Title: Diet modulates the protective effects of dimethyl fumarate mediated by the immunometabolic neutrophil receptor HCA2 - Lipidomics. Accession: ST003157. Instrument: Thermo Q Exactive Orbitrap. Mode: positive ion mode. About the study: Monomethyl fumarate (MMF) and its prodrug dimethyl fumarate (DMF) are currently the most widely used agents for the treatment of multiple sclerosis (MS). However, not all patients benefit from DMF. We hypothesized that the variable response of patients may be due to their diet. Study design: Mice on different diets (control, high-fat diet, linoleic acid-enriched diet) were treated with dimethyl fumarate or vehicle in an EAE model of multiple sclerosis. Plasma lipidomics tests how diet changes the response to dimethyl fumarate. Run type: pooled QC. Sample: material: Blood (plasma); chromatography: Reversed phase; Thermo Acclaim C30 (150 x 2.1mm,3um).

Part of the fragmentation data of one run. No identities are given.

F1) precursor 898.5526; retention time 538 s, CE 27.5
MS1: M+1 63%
> 60 %: 647.504
25–60 %: 146.982,91.952
5–25 %: 830.564,771.497,339.291,86.097,71.944
≤ 5 %: 751.572,614.786,613.069,300.015,242.944,130.044

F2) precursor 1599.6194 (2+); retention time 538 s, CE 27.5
> 60 %: 804.555,621.488
25–60 %: 745.480,647.504
5–25 %: 831.575,830.569,805.559,771.497,746.484,648.506,622.491,599.503
≤ 5 %: 772.502,313.275

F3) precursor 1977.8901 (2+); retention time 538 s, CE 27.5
> 60 %: 804.554,745.481,621.487
25–60 %: 805.557,622.490
5–25 %: 1586.122,746.482,599.506
≤ 5 %: 830.574,796.596,313.274

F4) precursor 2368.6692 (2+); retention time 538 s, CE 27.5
> 60 %: 804.554,621.488
25–60 %: 805.559,745.479
5–25 %: 1586.150,746.479,622.494,599.507
≤ 5 %: 4137.325,1409.990,830.571,796.592,761.331,508.429

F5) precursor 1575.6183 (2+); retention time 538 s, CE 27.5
> 60 %: 804.555,621.486
25–60 %: 805.560,745.481,622.491
5–25 %: 830.572,782.571,780.553,746.488,648.511,647.504,599.506,597.493,526.333

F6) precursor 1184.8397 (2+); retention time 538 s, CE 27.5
> 60 %: 622.491,621.487,184.074
25–60 %: 805.559,804.553,746.490,745.483,647.508
5–25 %: 1944.370,1367.141,731.881,623.495,243.221,219.995

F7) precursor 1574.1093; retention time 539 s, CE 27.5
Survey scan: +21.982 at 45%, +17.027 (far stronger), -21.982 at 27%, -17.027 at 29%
> 60 %: 621.490,184.074
25–60 %: 146.982
5–25 %: 1443.201,872.436,804.555,745.479,710.367,647.504,508.166,491.577,445.068,436.788,399.583

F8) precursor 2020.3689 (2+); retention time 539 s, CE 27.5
> 60 %: 804.555,745.478,621.485
25–60 %: 805.558,746.486,647.508,622.492
5–25 %: 1201.216,830.571,797.373,772.510,771.501,747.486,648.510

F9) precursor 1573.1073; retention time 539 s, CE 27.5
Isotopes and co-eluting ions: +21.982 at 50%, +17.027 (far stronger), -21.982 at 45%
> 60 %: 184.074
5–25 %: 1412.607,771.490,647.505,621.483,452.424,258.946,246.765,185.077,146.982
≤ 5 %: 183.908,153.620,138.548,115.644

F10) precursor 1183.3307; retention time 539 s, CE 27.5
> 60 %: 621.486,146.982,91.950
25–60 %: 86.097
5–25 %: 1043.014,979.897,936.104,880.909,804.546,745.484,597.484,507.976,423.449,91.956

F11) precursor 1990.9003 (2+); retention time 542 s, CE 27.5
> 60 %: 804.555,745.481,621.488
25–60 %: 830.570,805.562,771.493,647.505,622.494
5–25 %: 781.559,780.557,746.482,721.485,648.504,597.490

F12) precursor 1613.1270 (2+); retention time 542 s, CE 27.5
> 60 %: 647.504,621.488
25–60 %: 831.575,830.570,805.557,804.553,772.500,771.496,746.485,745.481,648.507,622.491
5–25 %: 599.510,489.242

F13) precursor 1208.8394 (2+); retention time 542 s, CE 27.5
> 60 %: 647.503,621.488
25–60 %: 804.555,745.481,622.492
5–25 %: 831.582,830.567,805.558,772.506,771.497,746.486,648.503,599.506,313.275

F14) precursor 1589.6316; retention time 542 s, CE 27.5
> 60 %: 184.074
5–25 %: 830.574,772.499,771.498,722.485,721.480,648.508,647.503,622.492,621.487,598.492,597.488,198.090,146.982

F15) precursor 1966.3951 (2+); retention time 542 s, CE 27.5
> 60 %: 804.553,621.488
25–60 %: 805.558,780.555,745.481,721.483,647.504,622.494,597.484
5–25 %: 830.562,781.561,771.500,746.479,598.494

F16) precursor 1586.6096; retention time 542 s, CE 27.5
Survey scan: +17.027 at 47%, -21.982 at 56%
> 60 %: 621.488
25–60 %: 804.554,745.480
5–25 %: 746.486,622.490,599.505,146.982
≤ 5 %: 805.563,721.486,647.506,489.241,313.275,198.090

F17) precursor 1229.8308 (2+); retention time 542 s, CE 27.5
> 60 %: 621.491
25–60 %: 1725.125,804.553,780.550,745.481,647.503,622.496
5–25 %: 652.479,582.733,505.635,474.770,383.858

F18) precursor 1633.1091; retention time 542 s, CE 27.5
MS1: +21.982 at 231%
> 60 %: 647.511,621.489,146.982
25–60 %: 780.569,771.499,745.480,721.484,680.764,622.490,597.485,485.005,296.868,198.090
5–25 %: 175.225

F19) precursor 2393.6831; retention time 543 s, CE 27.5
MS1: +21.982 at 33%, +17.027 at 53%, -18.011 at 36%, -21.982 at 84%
> 60 %: 647.507,621.489
25–60 %: 805.569,804.558,780.557,771.500,745.481,721.483,622.494,597.489
5–25 %: 295.012,221.328,209.387,198.090

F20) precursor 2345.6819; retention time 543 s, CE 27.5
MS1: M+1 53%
> 60 %: 780.553,621.486,597.489
25–60 %: 805.562,804.562,745.479,721.487,647.503,622.490,184.074
5–25 %: 830.573,746.487,722.485,198.090

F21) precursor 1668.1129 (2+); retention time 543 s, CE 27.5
> 60 %: 804.550,780.552,621.490
25–60 %: 1339.854,773.103,771.508,750.440,721.483,647.511,597.487

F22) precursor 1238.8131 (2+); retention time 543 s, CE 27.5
> 60 %: 780.555,721.480,621.487,597.489
25–60 %: 565.103,215.475

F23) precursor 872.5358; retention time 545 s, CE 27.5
> 60 %: 621.487
25–60 %: 745.472,146.983,91.954,91.948,86.097
5–25 %: 616.594,517.060,511.682,476.893,323.194

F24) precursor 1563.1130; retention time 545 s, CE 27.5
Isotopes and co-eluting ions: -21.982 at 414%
> 60 %: 621.487,597.488,146.982
25–60 %: 780.554,721.480,622.491,598.491,575.506
5–25 %: 805.555,804.558,745.479,722.483,647.502,184.074

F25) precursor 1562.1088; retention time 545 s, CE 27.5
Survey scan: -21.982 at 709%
> 60 %: 621.488,597.487
25–60 %: 804.557,780.554,745.481,721.481,146.982
5–25 %: 599.508,575.505,313.277,198.089,184.074
≤ 5 %: 622.497,489.241

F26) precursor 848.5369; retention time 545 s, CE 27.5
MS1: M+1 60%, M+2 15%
> 60 %: 597.488,146.982
25–60 %: 721.481,575.507,86.097
5–25 %: 780.553,91.949
≤ 5 %: 597.392,465.239,188.008,184.075

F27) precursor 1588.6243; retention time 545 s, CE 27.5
> 60 %: 647.503,597.488
25–60 %: 780.556,771.495,721.479,146.982
5–25 %: 831.581,830.570,648.509,625.522,598.492,575.502,198.090,184.074

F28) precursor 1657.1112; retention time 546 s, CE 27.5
> 60 %: 1220.448,1066.047,647.502,597.485,352.034
25–60 %: 171.631,134.043,116.114,115.615

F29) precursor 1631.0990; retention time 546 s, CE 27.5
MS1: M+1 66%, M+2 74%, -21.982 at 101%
> 60 %: 597.489,146.982
25–60 %: 1590.673,780.557,721.479,621.487,598.482,435.751,296.497,273.803
5–25 %: 364.649,324.782,304.745,128.625

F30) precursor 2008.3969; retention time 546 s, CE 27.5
> 60 %: 780.551,721.493,598.491,597.491,146.982
25–60 %: 774.750,500.663,498.439,294.425,219.025,198.089,184.075,177.669,147.402

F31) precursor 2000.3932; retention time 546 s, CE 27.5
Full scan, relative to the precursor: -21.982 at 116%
> 60 %: 780.560,146.982
25–60 %: 766.276,721.481,604.348,597.489,342.890,304.890,185.101
5–25 %: 166.442,153.135

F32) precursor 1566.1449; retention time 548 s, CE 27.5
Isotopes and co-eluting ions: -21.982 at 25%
> 60 %: 184.074
5–25 %: 185.077

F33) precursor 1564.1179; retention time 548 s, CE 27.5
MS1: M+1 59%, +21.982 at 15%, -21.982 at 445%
> 60 %: 597.487,184.074,146.982
25–60 %: 780.554,721.481,647.502,598.491,575.505
5–25 %: 781.555,771.495,722.485,648.507,623.503,198.090

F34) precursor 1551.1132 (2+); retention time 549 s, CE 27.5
> 60 %: 780.555,721.481,597.488
25–60 %: 781.558,621.487,598.491
5–25 %: 806.568,805.557,804.554,745.482,722.483,623.502,622.489,575.506

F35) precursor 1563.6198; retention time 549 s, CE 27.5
> 60 %: 597.487,146.982
25–60 %: 780.555,721.480,647.503,575.506
5–25 %: 781.555,771.501,722.485,622.491,621.488,598.492,198.090,184.074

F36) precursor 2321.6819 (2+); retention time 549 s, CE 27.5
> 60 %: 780.554,597.487
25–60 %: 781.557,721.481
5–25 %: 1538.112,830.570,804.556,771.498,745.479,722.483,647.502,621.487,598.491,575.504

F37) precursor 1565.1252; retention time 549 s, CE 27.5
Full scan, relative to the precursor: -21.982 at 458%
> 60 %: 184.074
25–60 %: 598.490,597.487,146.982
5–25 %: 781.558,780.552,747.494,722.484,721.479,648.505,647.506,624.506,623.503,575.505

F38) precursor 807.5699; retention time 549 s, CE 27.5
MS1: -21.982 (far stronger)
> 60 %: 184.074
25–60 %: 146.982
5–25 %: 624.506,602.525,185.078,86.097
≤ 5 %: 748.502,623.503,91.953

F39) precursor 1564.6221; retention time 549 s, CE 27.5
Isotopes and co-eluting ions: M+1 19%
> 60 %: 597.488,184.074,146.982
25–60 %: 780.554,721.479,647.504,623.503,598.491,575.506
5–25 %: 806.566,781.558,747.497,722.485,648.506

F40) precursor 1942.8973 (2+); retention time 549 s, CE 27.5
> 60 %: 780.554,597.487
25–60 %: 781.557,721.480
5–25 %: 830.569,806.573,804.553,771.498,722.484,647.503,623.503,621.486,598.490,575.505

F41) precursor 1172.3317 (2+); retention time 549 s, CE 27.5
> 60 %: 780.554,721.481,597.487
25–60 %: 623.501,621.487,598.490
5–25 %: 806.568,804.552,781.557,747.496,745.479,722.484,622.491,575.506

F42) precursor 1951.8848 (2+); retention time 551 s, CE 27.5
> 60 %: 780.554,597.487
25–60 %: 781.557,721.481
5–25 %: 1539.116,1538.130,722.486,598.492,575.505
≤ 5 %: 782.562

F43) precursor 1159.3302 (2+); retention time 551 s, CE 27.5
> 60 %: 780.554,721.480,597.487
25–60 %: 598.491,575.506
5–25 %: 781.557,722.484,576.508
≤ 5 %: 465.240,198.090

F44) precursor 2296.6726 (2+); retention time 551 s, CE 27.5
> 60 %: 780.554
25–60 %: 721.481,597.487
5–25 %: 1539.124,1538.114,781.557,722.484,598.490,575.505
≤ 5 %: 772.585

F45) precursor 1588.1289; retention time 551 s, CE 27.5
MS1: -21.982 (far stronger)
> 60 %: 647.502,597.490,146.982
25–60 %: 830.573,780.561,721.490,184.074
5–25 %: 1159.971,771.495,621.489,575.505,252.085,208.880,198.089

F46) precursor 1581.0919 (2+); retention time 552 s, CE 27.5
> 60 %: 780.554,597.489
25–60 %: 781.557,721.480
5–25 %: 2212.149,2021.339,997.259,806.580,782.565,722.490,623.502,598.490,576.509,575.509

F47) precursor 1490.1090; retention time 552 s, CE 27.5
> 60 %: 184.074
≤ 5 %: 125.000

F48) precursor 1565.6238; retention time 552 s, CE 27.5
> 60 %: 184.074
25–60 %: 623.503,598.491,597.487,146.982
5–25 %: 807.572,806.572,781.555,780.555,748.503,747.496,722.483,721.479,624.505

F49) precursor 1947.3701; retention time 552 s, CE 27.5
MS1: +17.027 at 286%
> 60 %: 780.555,597.486
25–60 %: 722.495,721.483,598.490,575.506,184.074,146.982
5–25 %: 781.560,615.237,576.509,492.236,274.352,198.089

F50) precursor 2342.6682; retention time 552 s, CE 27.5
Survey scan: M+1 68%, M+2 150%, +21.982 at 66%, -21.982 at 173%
> 60 %: 780.549,597.488
25–60 %: 781.562,721.482,598.491
5–25 %: 2053.885,1494.887,722.486,623.499,597.402,575.506,543.884,198.089,184.074

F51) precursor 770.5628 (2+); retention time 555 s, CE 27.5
> 60 %: 184.074

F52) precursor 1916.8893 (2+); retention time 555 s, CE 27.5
> 60 %: 780.554,721.480,597.487
25–60 %: 781.556
5–25 %: 1538.110,722.483,598.491,575.504
≤ 5 %: 1539.132,772.585,576.507

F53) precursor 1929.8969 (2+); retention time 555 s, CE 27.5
> 60 %: 780.554,597.487
25–60 %: 781.557,721.480
5–25 %: 807.572,806.569,747.495,722.484,623.504,598.491,575.506
≤ 5 %: 1538.105,624.505,576.509

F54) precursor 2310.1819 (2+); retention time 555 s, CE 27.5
> 60 %: 780.554,597.488
25–60 %: 781.557,721.480
5–25 %: 1539.104,1538.117,807.570,806.567,782.563,747.491,722.487,623.504,598.491,575.506

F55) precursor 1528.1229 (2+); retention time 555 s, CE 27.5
> 60 %: 780.553,721.480,597.489
25–60 %: 781.557,758.571,722.483,502.330
5–25 %: 1528.128,1148.848,1020.729,759.577,598.489,575.505,478.327

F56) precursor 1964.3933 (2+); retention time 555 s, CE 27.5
> 60 %: 780.554,597.488
25–60 %: 781.558,721.480
5–25 %: 1539.097,1538.116,806.569,747.494,722.484,623.503,598.492,575.505
≤ 5 %: 1564.119,782.550

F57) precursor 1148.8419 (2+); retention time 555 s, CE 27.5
> 60 %: 184.074
25–60 %: 597.489
5–25 %: 1662.752,1128.891,1117.693,1024.789,952.970,819.993,781.561,780.553,776.033,721.484,575.501,502.332

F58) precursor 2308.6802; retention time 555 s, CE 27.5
> 60 %: 780.551,597.489
25–60 %: 721.479,184.073
5–25 %: 1540.063,806.565,781.557,722.488,621.480,598.495,575.509,409.291,221.405,198.090

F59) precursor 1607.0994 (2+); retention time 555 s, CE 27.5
> 60 %: 780.555,597.486
25–60 %: 781.558,722.485,721.480,598.491
5–25 %: 1552.000,1539.105,806.573,748.502,747.501,623.503,576.511,575.506

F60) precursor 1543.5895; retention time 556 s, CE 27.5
> 60 %: 184.074
5–25 %: 185.077
≤ 5 %: 125.000
